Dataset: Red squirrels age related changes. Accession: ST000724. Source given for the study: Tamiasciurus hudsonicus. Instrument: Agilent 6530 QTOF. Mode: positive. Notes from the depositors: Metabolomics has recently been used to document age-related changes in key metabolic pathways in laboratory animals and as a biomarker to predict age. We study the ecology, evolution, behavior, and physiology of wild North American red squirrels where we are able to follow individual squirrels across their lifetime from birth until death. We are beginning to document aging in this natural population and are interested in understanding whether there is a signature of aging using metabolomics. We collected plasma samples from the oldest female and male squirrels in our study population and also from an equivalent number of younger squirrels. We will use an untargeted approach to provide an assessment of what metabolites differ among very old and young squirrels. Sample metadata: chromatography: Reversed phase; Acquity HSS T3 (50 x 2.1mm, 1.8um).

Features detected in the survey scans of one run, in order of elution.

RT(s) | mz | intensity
1521 | 929.753 | 3.6e3
1521 | 804.591 | 3.2e3
1521 | 613.481 | 1.8e4
1521 | 819.620 | 1.8e4
1521 | 695.575 | 1.1e4
1521 | 369.352 | 9.4e3
1521 | 709.554 | 4.9e3
1521 | 851.706 | 4.4e3
1521 | 881.747 | 4.2e3
1521 | 133.930 | 3.9e3
1521 | 853.717 | 3.8e3
1521 | 603.300 | 3.6e3
1521 | 931.763 | 3.4e3
1521 | 893.718 | 3.3e3
1521 | 879.740 | 3.0e3
1521 | 185.988 | 3.0e3
1522 | 142.990 | 5.3e3
1522 | 771.617 | 3.7e3
1522 | 143.031 | 3.5e3
1522 | 776.561 | 2.3e4
1522 | 663.496 | 1.0e4
1522 | 407.757 | 3.6e3
1523 | 563.465 | 4.9e3
1523 | 619.294 | 9.3e3
1523 | 392.780 | 5.7e3
1523 | 892.557 | 4.9e3
1524 | 902.580 | 3.2e3
1524 | 799.080 | 3.3e3
1524 | 401.766 | 3.0e3
1525 | 835.092 | 1.4e4
1525 | 506.361 | 1.1e4
1525 | 831.587 | 1.1e4
1525 | 363.183 | 6.3e3
1525 | 434.772 | 5.5e3
1525 | 841.074 | 4.2e3
1525 | 896.567 | 3.6e3
1526 | 805.095 | 5.0e3
1526 | 833.084 | 4.2e3
1526 | 808.100 | 3.4e3
1526 | 433.771 | 3.0e3
1526 | 842.586 | 2.9e3
1526 | 417.788 | 3.4e3
1527 | 823.592 | 3.8e3
1528 | 822.598 | 4.2e3
1528 | 437.785 | 3.6e3
1528 | 858.599 | 2.1e4
1528 | 416.779 | 3.3e3
1530 | 399.296 | 1.1e4
1530 | 395.757 | 7.6e3
1530 | 617.515 | 3.1e3
1531 | 825.612 | 3.4e3
1531 | 824.623 | 6.1e3
1531 | 854.560 | 3.4e3
1531 | 798.641 | 3.1e3
1532 | 685.439 | 1.3e4
1532 | 821.622 | 1.0e4
1532 | 663.462 | 7.3e3
1532 | 846.608 | 5.3e3
1532 | 736.545 | 5.1e3
1532 | 400.779 | 5.0e3
1532 | 708.511 | 3.9e3
1533 | 842.602 | 1.1e4
1533 | 792.589 | 2.2e4
1533 | 830.642 | 5.0e3
1534 | 862.620 | 3.3e3
1535 | 537.395 | 5.2e3
1535 | 383.755 | 3.3e3
1535 | 800.618 | 1.4e4
1535 | 750.542 | 1.3e4
1535 | 383.759 | 3.0e3
1536 | 603.301 | 3.7e3
1536 | 832.592 | 4.1e3
1537 | 822.624 | 2.1e4
1537 | 760.616 | 6.4e3
1537 | 413.283 | 4.2e3
1537 | 917.715 | 3.1e3
1537 | 844.617 | 1.3e4
1537 | 851.708 | 9.4e3
1537 | 695.574 | 9.1e3
1537 | 881.754 | 6.9e3
1537 | 905.755 | 5.6e3
1537 | 799.670 | 5.3e3
1537 | 907.766 | 4.5e3
1538 | 893.720 | 8.8e3
1538 | 685.550 | 7.2e3
1538 | 549.489 | 6.7e3
1538 | 671.574 | 6.3e3
1538 | 853.720 | 5.0e3
1538 | 709.551 | 3.9e3
1538 | 901.725 | 3.7e3
1538 | 929.757 | 3.7e3
1538 | 669.559 | 5.7e3
1539 | 778.576 | 8.2e3
1539 | 605.316 | 7.9e3
1539 | 869.609 | 3.0e3
1540 | 426.775 | 5.0e3
1540 | 417.787 | 1.1e4
1541 | 880.572 | 6.2e3
1541 | 868.575 | 4.0e3
1541 | 815.095 | 3.9e3
